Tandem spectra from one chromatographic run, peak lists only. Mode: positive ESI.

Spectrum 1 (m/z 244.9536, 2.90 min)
   Ion m/z      Abund
=====================
  120.0487        100
  131.0578         26
  135.0765         31
  144.0558         11
  172.0219         25
  173.1490         23
  183.0921         18
  186.2148         50
  187.1442         14
  197.0973         40
  198.9882         20
  199.9537         43
  201.1010          9
  208.0535         12
  209.1157         10
  215.0477         83
  217.0640         69
  225.0515         60
  225.9292         11
  227.1034         24
  231.8653         19
  243.1158         14

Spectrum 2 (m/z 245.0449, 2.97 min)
   Ion m/z      Abund
=====================
  105.0094         19
  114.0842         27
  120.0988         97
  145.0619         47
  161.0117         48
  186.2089        100
  187.0819         27
  188.9909         17
  199.2123         20
  200.0662         44
  203.0143         30
  205.1780         17
  206.9907         38
  210.1157         18
  214.0218         45
  215.1333         94
  215.9134         43
  216.9586         74
  217.1208         60
  224.9926         29
  225.9924         90
  226.9024         45

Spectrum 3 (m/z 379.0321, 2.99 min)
   Ion m/z      Abund
=====================
  156.9796         25
  158.0503         22
  159.0341         35
  171.1887         26
  195.1288         46
  197.0965         49
  225.0467         21
  248.2751         24
  251.0582         37
  252.0906        100
  253.1420         54
  262.0846         24
  264.0974         24
  268.0080         52
  273.0422         23
  284.0852         30
  311.0417         29
  333.9475         24
  343.9944         24
  359.1301         34
  359.9682         52
  361.1460         25

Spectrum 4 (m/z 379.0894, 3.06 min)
   Ion m/z      Abund
=====================
  157.0497         87
  171.1284         38
  185.0253         43
  248.0365         67
  251.1670         81
  252.1430         90
  253.1288        100
  263.1677         47
  267.9980         88
  269.0586         78
  295.1136         44
  309.3344         43
  310.2377         69
  318.9953         49
  324.9298         39
  334.0153         47
  335.0817         47
  342.1164         44
  342.8032         38
  360.0348         41
  361.7945         58
  374.8896         39

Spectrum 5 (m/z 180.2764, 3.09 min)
   Ion m/z      Abund
=====================
  134.1116         50
  148.0099         13
  159.9413        100
  161.0536         68

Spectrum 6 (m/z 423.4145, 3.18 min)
   Ion m/z      Abund
=====================
  187.0532         47
  205.8343         45
  208.0218         53
  220.1781         75
  237.1445         53
  292.0775         65
  297.0362         46
  302.9597         45
  310.1095         51
  310.8970         60
  335.0437         54
  359.0202         52
  360.8514         63
  362.0741         53
  385.4482         97
  392.0845         46
  402.3926         45
  404.0754         67
  404.9936         67
  405.2896         77
  406.0785        100
  407.0049         82

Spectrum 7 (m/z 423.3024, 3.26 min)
   Ion m/z      Abund
=====================
  240.0219         57
  261.0836         48
  295.1383         56
  296.9514         85
  298.9595         54
  329.9594         53
  335.0847         66
  336.1212         87
  346.0464         48
  350.0845         70
  360.9219         71
  363.9571         54
  376.8036         47
  378.1809         74
  380.0555         73
  390.3779         52
  396.4605        100
  404.1499         60
  404.9631         49
  406.1363         77
  407.0685         53
  407.3513         94

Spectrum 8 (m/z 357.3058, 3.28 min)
   Ion m/z      Abund
=====================
  133.0476        100
  145.0707         26
  148.9596          9
  150.9942         11
  176.9972         12
  188.9904         47
  190.0001          9
  195.0926         35
  207.1316         29
  214.9339          9
  251.0574         25
  269.0505         16
  273.8553         12
  286.1156         15
  287.9146         12
  300.9906         10
  313.1183         39
  321.7411         10
  336.2506         16
  337.3203         20
  339.2253         33
  340.0593         15

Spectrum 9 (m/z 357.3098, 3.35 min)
   Ion m/z      Abund
=====================
  133.0462        100
  145.0929         62
  151.1035         16
  163.1318         20
  176.9823         11
  189.0692         25
  195.0226          9
  207.1416         19
  251.1031         49
  252.8969          9
  269.1057         33
  282.0602          8
  309.8724          8
  311.7807         12
  313.2303         28
  320.9596         10
  323.9796         15
  337.9660         24
  338.8985          9
  339.1885         24
  339.9406         10
  340.2907          9

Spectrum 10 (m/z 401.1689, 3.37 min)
   Ion m/z      Abund
=====================
  133.0795        100
  145.0662         49
  147.0915         21
  163.0061         24
  171.0880         18
  177.0289         40
  189.0387         34
  195.1085         34
  207.0409         37
  215.0645         29
  239.1116         16
  251.1241         42
  295.1132         54
  311.1761         12
  313.0971         90
  327.1738         15
  338.8973         16
  339.1158         13
  357.1677         51
  358.0810         19
  382.1247         26
  383.1166         31

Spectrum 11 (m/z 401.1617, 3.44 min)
   Ion m/z      Abund
=====================
  133.0523        100
  145.0216         40
  151.0748         12
  177.0358         38
  183.1260          9
  189.0340         37
  195.1050         40
  207.1035         46
  215.0567         19
  239.0866         13
  251.1094         60
  283.0612         10
  285.2042         11
  295.0969         55
  313.1262         42
  339.0951         19
  353.2043         15
  357.1348         80
  382.0635         10
  383.0804         35
  384.0671         12
  385.1436         16

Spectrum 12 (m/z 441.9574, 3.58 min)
   Ion m/z      Abund
=====================
  379.1159          4
  396.1432          4
  405.9675         75
  406.9628         17
  417.0220          4
  422.1884          8
  423.0536         12
  423.9670        100
  424.9508         36
  425.9410          6

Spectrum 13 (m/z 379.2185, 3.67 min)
   Ion m/z      Abund
=====================
  135.0921         40
  157.1209         72
  162.9973         46
  195.0328         81
  209.0531         36
  238.1287         36
  244.9670         36
  251.2020         67
  252.0602         54
  253.1411         81
  289.0824         64
  304.0842         37
  305.1400         35
  307.0764         38
  309.2368         52
  315.0072         38
  334.1274         73
  335.1121         41
  358.1669         38
  358.4029         34
  361.1752        100
  362.2327         46

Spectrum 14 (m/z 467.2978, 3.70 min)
   Ion m/z      Abund
=====================
  274.0453         20
  283.1788         60
  290.2722         20
  291.0181         29
  305.1040         26
  306.8968         23
  335.1780         23
  336.2372         21
  365.0221         20
  391.0274         25
  405.1477         34
  407.9908         20
  423.1664        100
  425.8369         21
  429.9939         18
  435.3658         19
  437.9451         23
  448.2212         28
  449.1675         50
  449.8324         24
  450.1320         20
  450.8759         20

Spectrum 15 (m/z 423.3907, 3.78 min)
   Ion m/z      Abund
=====================
  159.2095         34
  210.1155         31
  246.9907         46
  263.8344         34
  273.0530         40
  276.0228         57
  287.9593         49
  317.1019         78
  330.0218         37
  335.1995         37
  377.3826         29
  379.0751         94
  384.4280         80
  385.2106         42
  387.0892        100
  389.0276         45
  391.1690         37
  392.3345         32
  394.9281         43
  405.0462         30
  406.1781         33
  421.2717         36

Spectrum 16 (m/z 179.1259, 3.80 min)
   Ion m/z      Abund
=====================
  122.0838         25
  134.9906         24
  148.9906         27
  150.1481         12
  156.8966         12
  158.9396        100
  161.0756         27
  168.0842          9
  176.8023          4

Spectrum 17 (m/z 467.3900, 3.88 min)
   Ion m/z      Abund
=====================
  259.0265         19
  346.3031         22
  353.1782         26
  361.2090         25
  362.1480         21
  373.1662         15
  379.1366         42
  379.2792         12
  385.1155         11
  403.0841         10
  405.0950         42
  408.1154         11
  423.2281        100
  424.0491         23
  425.3364         21
  430.1478         19
  447.1789         39
  448.2715         12
  449.0880         17
  449.3435         22
  451.2548         29
  457.4592         13

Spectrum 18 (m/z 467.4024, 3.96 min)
   Ion m/z      Abund
=====================
  216.8328          6
  262.0532         12
  291.0530         10
  317.0661         25
  318.2091         10
  335.0841         69
  362.1469         19
  364.9605         28
  379.0883         11
  382.8027         12
  405.1730         11
  405.3089          9
  423.0904         68
  423.2620        100
  424.1278         39
  425.2402          7
  427.4908         15
  431.2585         17
  448.2234         33
  449.2986         31
  450.8657         18
  451.1520         16

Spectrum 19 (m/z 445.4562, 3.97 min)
   Ion m/z      Abund
=====================
  133.0550        100
  145.0273         32
  146.0123          9
  151.1275         12
  177.0348         55
  189.0811         30
  195.0637         32
  207.0520         28
  215.0860         30
  221.1017          9
  232.9946         13
  239.0620         35
  251.0589         54
  283.0502         15
  295.1013         36
  339.1422         21
  357.1707         66
  383.1517         17
  401.1959         79
  402.1128         28
  412.1530         10
  427.1331         16

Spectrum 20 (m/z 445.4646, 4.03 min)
   Ion m/z      Abund
=====================
  133.0946        100
  145.0648         29
  171.0924         16
  177.0398         58
  189.0373         34
  195.0987         30
  207.0455         13
  215.0840         36
  221.0860         31
  233.0617          8
  239.1189         57
  251.1331         57
  269.0839          8
  283.0885         17
  295.1171         36
  339.1546         25
  357.1887         29
  383.1522         18
  401.1611         50
  402.2077          7
  427.1743          9
  428.2327          9

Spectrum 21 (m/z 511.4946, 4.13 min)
   Ion m/z      Abund
=====================
  318.0532         22
  334.0536         27
  347.2028         15
  361.0529         11
  379.0728         22
  405.2184         21
  406.1597         15
  423.2064         30
  449.1162         15
  467.1770        100
  468.1648         13
  482.0327          9
  492.7430          7

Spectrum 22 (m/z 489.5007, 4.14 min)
   Ion m/z      Abund
=====================
  145.0306         11
  175.0214         10
  177.0187         58
  187.0232         10
  188.9822         33
  207.0892         10
  215.0578         34
  220.9962         33
  233.0625         12
  239.0995         21
  251.0857         34
  283.0987         26
  295.1559         44
  303.0840         20
  339.1231         47
  357.1435         17
  383.1642         23
  401.1671         56
  445.2144        100
  446.1633         10
  471.0801         11
  472.0634         10

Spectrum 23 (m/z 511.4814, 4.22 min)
   Ion m/z      Abund
=====================
  170.8970         22
  199.1152         28
  273.1697         32
  298.9907         25
  301.0844         19
  303.0838         27
  325.0844         30
  335.0720         33
  356.0849         33
  361.3030         42
  363.1156         26
  379.1471         31
  423.1528         67
  451.9906         52
  459.1473         18
  463.9908         28
  467.0955         81
  468.1901        100
  470.2718         20
  492.2388         18
  493.0119         42
  494.1175         44

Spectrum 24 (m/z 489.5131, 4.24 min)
   Ion m/z      Abund
=====================
  144.9969         26
  177.0652        100
  189.0450         32
  194.9895         46
  207.0813         15
  215.0546         41
  221.0953         30
  232.9733         35
  239.1375         59
  251.1846         44
  283.0858         56
  295.1346         48
  339.0103         31
  357.1013         26
  383.1305         27
  401.1521         76
  402.1675         19
  428.1437         15
  445.1752         85
  446.2762         20
  470.1460         26
  471.1612         39

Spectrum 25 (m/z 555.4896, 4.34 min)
   Ion m/z      Abund
=====================
  176.9907          7
  317.1473          8
  319.8968          7
  332.9599         10
  361.1258         11
  379.1338          9
  379.3086          9
  422.0584          7
  423.1207          9
  424.2755         11
  425.0940          8
  449.1169          7
  450.0867          6
  455.0845          6
  467.2332         13
  490.8317         10
  493.1822         35
  511.2242        100
  512.2963         22
  513.0940         15
  536.2428         12
  537.3143         10

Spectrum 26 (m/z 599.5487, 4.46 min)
   Ion m/z      Abund
=====================
  303.1743         14
  361.1434          7
  377.0536          7
  379.2711          5
  405.3684          5
  406.1781         14
  423.1769         15
  423.3965         27
  424.1157          7
  434.2716          5
  438.2095          7
  465.4590          6
  467.2049         11
  511.1781         37
  537.2223         31
  538.3986         17
  552.1475         19
  555.1427        100
  555.4134         22
  556.2037         43
  588.4708          8
  591.3586         23

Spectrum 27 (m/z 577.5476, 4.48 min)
   Ion m/z      Abund
=====================
  177.0461         33
  195.1260         20
  215.0376         30
  220.0846         13
  233.0622         33
  239.1429         19
  251.1145         22
  283.1237         47
  284.1050         24
  295.1014         35
  338.2410         24
  339.1416         24
  383.3048         40
  385.0231         17
  401.1864         21
  445.2562         30
  471.1876         32
  489.2463         95
  515.0299         23
  533.1885        100
  534.1860         15
  560.2339         19

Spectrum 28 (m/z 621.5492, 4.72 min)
   Ion m/z      Abund
=====================
  177.0938         47
  189.0611         34
  208.0534         29
  214.9984         39
  221.0716         18
  232.9556         20
  259.0970         50
  264.9645         44
  265.1483         30
  283.1587         54
  302.9320         21
  339.1267         41
  371.0841         22
  383.1632         25
  386.9283         20
  397.1713         24
  427.2715         20
  489.3106         29
  515.3566         20
  576.8112         18
  577.1742        100
  603.1739         51

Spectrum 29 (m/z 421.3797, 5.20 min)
   Ion m/z      Abund
=====================
  133.0666         59
  176.9402         45
  189.0746         48
  192.1240         33
  195.0209         43
  214.0659         36
  264.9533         33
  274.1586         35
  283.1042         64
  327.0947        100
  329.0345         37
  371.1781         43
  376.1232         40
  379.0933         36
  383.1526         73
  385.0338         44
  399.1986         58
  402.1813         55
  403.0565         88
  403.3238         50
  403.6706         43
  404.1647         72

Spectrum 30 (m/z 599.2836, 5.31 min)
   Ion m/z      Abund
=====================
  249.0790         24
  301.0495         31
  305.1116         27
  339.1781         31
  370.9855         25
  385.0844         24
  467.2275         32
  493.1547         42
  512.2017         46
  515.9525         32
  531.4281         27
  534.9826         30
  537.2307         63
  555.2162         96
  556.2046         52
  563.2328         35
  567.0431         37
  579.2269         41
  580.2063         79
  581.1307        100
  582.2107         44
  583.0217         25

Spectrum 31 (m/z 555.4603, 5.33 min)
   Ion m/z      Abund
=====================
  370.9814         28
  410.0686         18
  424.1310         20
  440.1586         23
  441.1958         18
  467.0178         17
  483.1555         18
  491.0129         22
  491.1716         19
  491.9770         19
  493.0961         58
  494.0182         20
  511.2426        100
  517.9421         19
  518.9957         40
  524.1437         19
  536.0838         55
  537.1151         75
  537.4458         26
  538.1349         61
  539.2023         37
  544.4283         26

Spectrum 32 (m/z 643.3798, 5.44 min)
   Ion m/z      Abund
=====================
  347.1445         22
  361.1564         22
  471.9636         21
  473.0206         35
  482.0231         24
  489.0606         37
  493.1619         23
  511.2197         26
  537.0065         27
  545.1313         26
  556.1920         25
  580.2286         33
  581.0480         38
  581.3499         23
  591.1317         25
  597.0955         24
  599.2278        100
  608.0521         59
  624.1655         99
  625.2569         41
  626.0033         27
  641.3123         21

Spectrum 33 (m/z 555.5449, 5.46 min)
   Ion m/z      Abund
=====================
  313.1949         27
  327.1356         29
  379.1574         33
  399.1882         60
  423.1578         42
  440.0890         30
  465.1642         51
  467.1899         36
  493.0043         51
  511.1738         85
  518.1406         41
  519.1702         38
  521.2227         38
  535.1501         46
  536.0778        100
  537.0151         70
  537.2004         40
  538.0425         69
  538.9259         37
  539.2512         51
  545.0353         47
  546.8380         28

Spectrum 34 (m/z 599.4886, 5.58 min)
   Ion m/z      Abund
=====================
  317.0352         17
  331.1468         21
  348.1172         16
  415.1722         22
  467.1905         28
  486.1044         18
  511.2038         28
  537.2439         17
  538.1461         23
  554.1988         21
  555.2028        100
  556.2651         27
  563.0535         20
  564.0099         23
  565.0610         16
  567.2697         16
  568.1610         41
  580.2292         57
  581.1137         88
  581.3472         24
  581.7576         17
  583.1208         15

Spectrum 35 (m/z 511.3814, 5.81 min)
   Ion m/z      Abund
=====================
  219.0749         11
  270.0226         11
  297.1110         11
  378.2907         11
  379.1221         12
  397.1005         27
  399.1631         15
  447.1549         11
  450.7094         11
  451.0504         12
  451.2673         11
  461.2787         13
  465.1447         11
  467.2198         53
  469.2378         15
  476.1286         20
  480.1172         11
  482.5097         11
  492.0676         42
  493.1538        100
  494.1189         63
  495.0959         29

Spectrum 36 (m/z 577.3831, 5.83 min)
   Ion m/z      Abund
=====================
  177.0848         20
  189.0580         23
  215.0504         22
  221.0075         19
  235.0705         21
  239.1532         28
  414.3465         33
  443.2413         24
  445.2429         24
  451.0143         20
  473.9950         19
  489.2045         37
  513.1564         25
  515.2537         21
  533.1920         61
  534.2432         22
  541.0902         21
  542.1119         24
  558.2134         88
  559.2309        100
  560.0433         23
  561.1481         35

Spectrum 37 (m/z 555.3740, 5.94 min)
   Ion m/z      Abund
=====================
  261.0025         22
  275.2349         25
  316.0847         19
  415.1429         19
  417.0548         18
  420.2093         21
  441.1426         28
  493.1367         36
  495.1815         25
  502.1345         31
  510.2680         19
  511.2133        100
  512.1823         22
  522.1666         21
  523.2161         30
  535.0452         26
  535.2533         19
  536.0605         75
  536.2380         31
  537.1544         61
  538.1462         46
  539.1751         18

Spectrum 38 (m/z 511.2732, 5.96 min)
   Ion m/z      Abund
=====================
  199.0307         27
  297.1116         38
  335.1232         32
  336.1067         33
  386.1511         23
  397.2048         36
  447.1434         27
  465.0439         38
  467.1228         46
  474.0569         25
  475.2321         33
  476.2105         29
  477.1151         34
  480.1361         39
  481.0852         28
  491.1637         77
  492.2143         91
  493.1373        100
  493.3154         39
  494.1530         79
  495.1437         52
  495.4715         29

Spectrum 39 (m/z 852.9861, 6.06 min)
   Ion m/z      Abund
=====================
  398.3436         26
  399.2971          6
  706.4243        100
  706.6302         12
  707.4060         61
  708.3738         16

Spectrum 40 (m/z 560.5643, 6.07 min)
   Ion m/z      Abund
=====================
  366.3507          5
  380.3507         14
  398.2967        100
  399.3491         22

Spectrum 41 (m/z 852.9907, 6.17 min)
   Ion m/z      Abund
=====================
  398.3004         25
  399.2995          7
  706.4437        100
  707.3843         46
  708.3922         15

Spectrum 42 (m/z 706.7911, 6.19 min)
   Ion m/z      Abund
=====================
  398.3098         30
  399.3340         12
  560.3316        100
  561.3358         41

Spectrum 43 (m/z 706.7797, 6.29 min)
   Ion m/z      Abund
=====================
  380.3268          7
  398.3178         41
  399.2959         13
  560.2998        100
  561.3175         33
  562.4202          7
  670.1074          6
  687.1242          6
  689.2075          9

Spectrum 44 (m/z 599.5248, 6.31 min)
   Ion m/z      Abund
=====================
  275.1021         20
  311.0536         16
  331.0654         26
  431.1757         15
  439.2997         15
  449.2015         23
  453.1094         31
  467.2717         27
  493.0975         17
  536.1434         16
  538.1644         20
  544.0063         22
  552.1307         28
  555.1918        100
  556.2360         15
  557.2300         17
  563.1283         18
  564.0827         21
  580.1814         63
  581.1586         69
  582.1703         41
  583.0394         28

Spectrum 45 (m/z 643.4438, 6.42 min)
   Ion m/z      Abund
=====================
  197.1050          5
  319.1282          5
  347.0943        100
  348.0831         23
  433.1136          5
  481.2248          7
  493.1942          5
  510.1465          4
  511.2104          7
  533.2180          5
  537.2783          5
  555.1785          5
  563.4290          4
  581.1282          7
  599.2380         14
  600.2433          5
  607.2108          5
  615.0869          6
  623.2686          8
  624.2036         18
  625.1337         13
  626.2076          4

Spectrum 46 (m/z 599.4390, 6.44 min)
   Ion m/z      Abund
=====================
  303.0694         86
  319.0914         25
  369.0223         34
  386.1659         20
  423.1688         26
  449.1295         34
  467.1641         29
  480.9470         26
  494.0674         32
  511.1329         23
  515.1565         27
  533.9996         20
  535.0811         24
  538.0693         24
  555.2141        100
  556.2397         30
  562.1436         29
  580.1284         73
  580.4526         21
  581.0358         70
  581.2575         38
  582.0886         50

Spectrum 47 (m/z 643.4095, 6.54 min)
   Ion m/z      Abund
=====================
  319.0997         18
  331.0698         12
  333.0366         11
  345.0429         11
  347.1125        100
  390.0219         12
  433.1254         14
  449.2127         15
  510.1180         11
  532.1033         18
  537.1715         27
  555.2811         13
  581.0867         11
  581.2754         14
  599.3813         40
  604.8660         11
  606.2671         18
  613.1021         14
  624.1954         43
  624.9785         13
  625.2530         30
  626.1481         18

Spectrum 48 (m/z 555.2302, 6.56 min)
   Ion m/z      Abund
=====================
  247.0849         14
  345.1457         67
  347.0771         13
  397.0716         12
  403.2054         13
  405.1888         19
  423.1570         29
  450.0951         15
  456.1510         14
  464.2273         15
  491.2091         16
  493.1440         20
  496.2043         13
  511.2347         32
  518.1735         23
  519.0620         15
  520.2444         14
  534.9738         16
  535.1813         14
  536.1574         44
  537.1036        100
  538.1697         35

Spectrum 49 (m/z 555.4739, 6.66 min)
   Ion m/z      Abund
=====================
  200.9034         27
  277.0842         36
  300.9925         35
  345.1041         36
  367.1081         28
  385.1741         29
  470.3331         56
  481.2952         24
  483.0833         25
  485.1516         25
  493.0768         29
  493.3436         25
  494.1251         36
  495.1559         26
  511.1435         58
  524.3882         33
  526.3364         27
  536.2488         63
  537.1132         56
  538.1205        100
  539.1155         51
  539.3292         43

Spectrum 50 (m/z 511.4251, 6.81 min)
   Ion m/z      Abund
=====================
  162.0744         74
  180.0529         77
  197.0976         64
  198.1783         10
  243.0820         10
  325.2892         10
  449.2267         11
  463.1538         10
  467.1563         23
  473.2055         10
  474.1144         14
  475.1842         16
  476.2091         18
  477.1493         18
  479.3253         11
  491.2178         31
  492.2262        100
  493.2437         59
  494.1354         38
  494.2913         13
  495.1760         39
  500.9437         14

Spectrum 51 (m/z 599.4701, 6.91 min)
   Ion m/z      Abund
=====================
  275.0604        100
  303.1790         35
  347.1503         38
  349.2247         31
  397.1050         25
  438.2379         30
  449.2803         40
  450.2018         27
  467.2123         26
  473.1163         43
  480.1788         31
  511.2289         25
  537.3213         46
  554.0297         27
  555.1927         87
  562.1360         25
  571.1071         33
  580.1548         76
  581.1266         97
  582.2247         30
  582.7418         31
  583.0629         36

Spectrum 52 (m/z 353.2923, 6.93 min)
   Ion m/z      Abund
=====================
  121.0922         14
  163.1304         18
  164.9800         13
  177.1603         36
  178.0613         27
  195.0793         43
  214.9418         14
  223.0373         23
  235.0848         34
  240.0850         21
  241.1346         16
  256.2718         15
  276.1469         13
  277.1650         41
  284.9847         45
  317.1888         18
  321.0834         17
  333.1709        100
  334.0997         16
  334.3238         16
  335.2169         93
  336.1935         13

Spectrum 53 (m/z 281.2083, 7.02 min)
   Ion m/z      Abund
=====================
  109.1362          5
  173.1011          7
  189.1116         13
  227.1048         10
  245.1038        100
  246.1242          5
  263.1111          7

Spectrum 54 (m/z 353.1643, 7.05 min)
   Ion m/z      Abund
=====================
  165.0064         19
  214.9393         50
  249.1607         23
  251.1059         14
  253.0676         16
  277.1966         24
  285.0352         32
  293.0828         18
  295.0112         23
  306.0744         25
  307.0245         33
  309.1014         17
  315.1101         19
  316.3671         16
  317.1284         14
  319.0019         13
  321.1708         14
  330.0965         16
  333.1935         82
  334.1169         21
  335.1785        100
  336.0960         18

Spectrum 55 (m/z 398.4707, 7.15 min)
   Ion m/z      Abund
=====================
  121.1302         34
  122.0528         22
  129.0359         46
  133.0452         31
  145.0418         22
  147.0344         28
  157.0830         67
  159.1327         41
  169.0291         20
  175.1633         24
  197.0924         56
  253.1460         29
  259.0217         26
  311.0357         23
  320.9338         27
  327.1805         54
  367.3034         28
  379.1031         29
  380.1035         20
  382.3110         90
  383.2136        100
  396.2635         37

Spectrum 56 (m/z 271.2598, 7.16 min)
   Ion m/z      Abund
=====================
  107.0401          7
  109.1152          8
  111.0302          6
  118.9900          9
  135.0906          9
  143.1781          7
  175.0595         11
  195.0221          8
  196.1672          6
  199.0851         18
  201.1604         11
  209.1782          8
  209.8658         10
  210.8657         17
  215.0368          9
  219.0530         26
  233.0533          8
  233.2773          9
  236.1468          5
  251.1447        100
  252.1073          8
  253.0124         42

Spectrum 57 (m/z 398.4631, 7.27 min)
   Ion m/z      Abund
=====================
  147.1098         12
  155.1003          9
  159.0627         16
  197.0524         23
  236.0843         10
  253.1316         18
  259.0759          8
  283.0087          9
  287.1709         12
  313.1727          8
  326.2406         10
  327.1979         23
  337.1500         15
  351.1739          8
  352.1155          8
  362.2720          8
  378.3030          7
  379.1320         67
  380.2682        100
  381.1762         31
  383.1538         10
  388.1297         18

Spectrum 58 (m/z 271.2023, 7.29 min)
   Ion m/z      Abund
=====================
  121.1010         13
  123.0087         10
  139.1571          9
  143.0111         13
  147.1149          7
  149.0988          6
  151.1429          7
  159.0449         20
  161.0533          9
  182.9449          6
  200.9818          6
  205.1225          6
  215.1436          8
  216.1628          6
  217.2719          7
  225.1262         12
  233.2174         30
  251.1412        100
  252.0949         11
  253.0561         15
  261.0531          7
  269.0378         10

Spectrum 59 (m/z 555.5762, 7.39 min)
   Ion m/z      Abund
=====================
  249.1074         19
  385.1205         29
  387.0815         50
  415.1142         65
  417.1795         24
  444.0344         16
  449.1823         17
  485.0845         16
  494.1197         19
  501.0140         22
  505.1158         16
  510.2656         16
  511.0867         33
  512.2135         22
  517.9950         27
  519.1259         31
  527.2125         17
  536.0728         86
  537.1308        100
  537.9578         16
  538.1927         29
  539.1847         76

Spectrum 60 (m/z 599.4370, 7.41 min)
   Ion m/z      Abund
=====================
  289.1801         19
  323.0234         14
  345.1519         15
  399.1348         18
  423.1386         14
  453.0107         15
  485.1133         22
  501.1841         23
  511.1532         20
  537.3375         26
  538.1322         16
  555.0981         53
  555.3608         14
  563.1653         14
  567.0869         14
  579.2227         22
  580.1494         57
  580.3419         15
  581.1190        100
  581.4194         21
  582.0470         18
  583.0591         33

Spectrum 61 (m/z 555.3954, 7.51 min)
   Ion m/z      Abund
=====================
  285.0554         15
  289.0812        100
  290.1412         14
  291.0610         11
  293.0603         12
  355.0987          8
  383.1141          8
  387.1312         14
  412.9739          9
  443.1079         12
  467.0863         11
  497.2425         17
  510.1149         10
  511.2245         10
  520.2324         13
  522.1565          9
  524.2499         11
  536.0093         10
  536.2919         17
  537.0848         31
  538.2261         21
  539.1987         24

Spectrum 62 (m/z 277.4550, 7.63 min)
   Ion m/z      Abund
=====================
  107.0964         16
  109.1348         15
  121.0890         39
  133.0709         22
  135.1418         44
  147.1160         27
  149.1468         80
  159.0965         19
  161.1306         44
  163.1219         61
  171.0993         23
  175.1322         24
  177.0992         23
  193.0888         15
  195.1408         15
  199.1016         19
  207.1212         20
  217.0815         15
  221.0789         27
  235.0839         26
  241.1626         57
  259.1591        100

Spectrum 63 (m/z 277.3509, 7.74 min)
   Ion m/z      Abund
=====================
  107.0756         14
  119.0553         15
  121.1262         23
  131.0959         15
  133.1324         15
  147.0985         16
  149.1345         55
  161.1009         26
  163.1190         38
  165.1047         20
  175.1058         34
  177.1230         21
  179.1440         14
  185.0643         13
  195.0822         13
  207.0882         15
  217.1535         16
  221.1040         18
  231.1507         36
  235.1425         17
  241.1210         45
  259.1434        100

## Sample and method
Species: Fungi
Mass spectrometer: amaZon X
Preparation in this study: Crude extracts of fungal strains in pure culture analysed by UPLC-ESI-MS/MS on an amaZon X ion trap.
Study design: Crude extracts of many fungal strains isolated from plant root endosphere were profiled by UPLC-ESI-MS/MS for chemotaxonomy. Each run is a different strain in pure culture.
Material: crude extract of pure fungal culture
Setting: root endosphere isolate
Method: UPLC-ESI-MS/MS, amaZon X
Title: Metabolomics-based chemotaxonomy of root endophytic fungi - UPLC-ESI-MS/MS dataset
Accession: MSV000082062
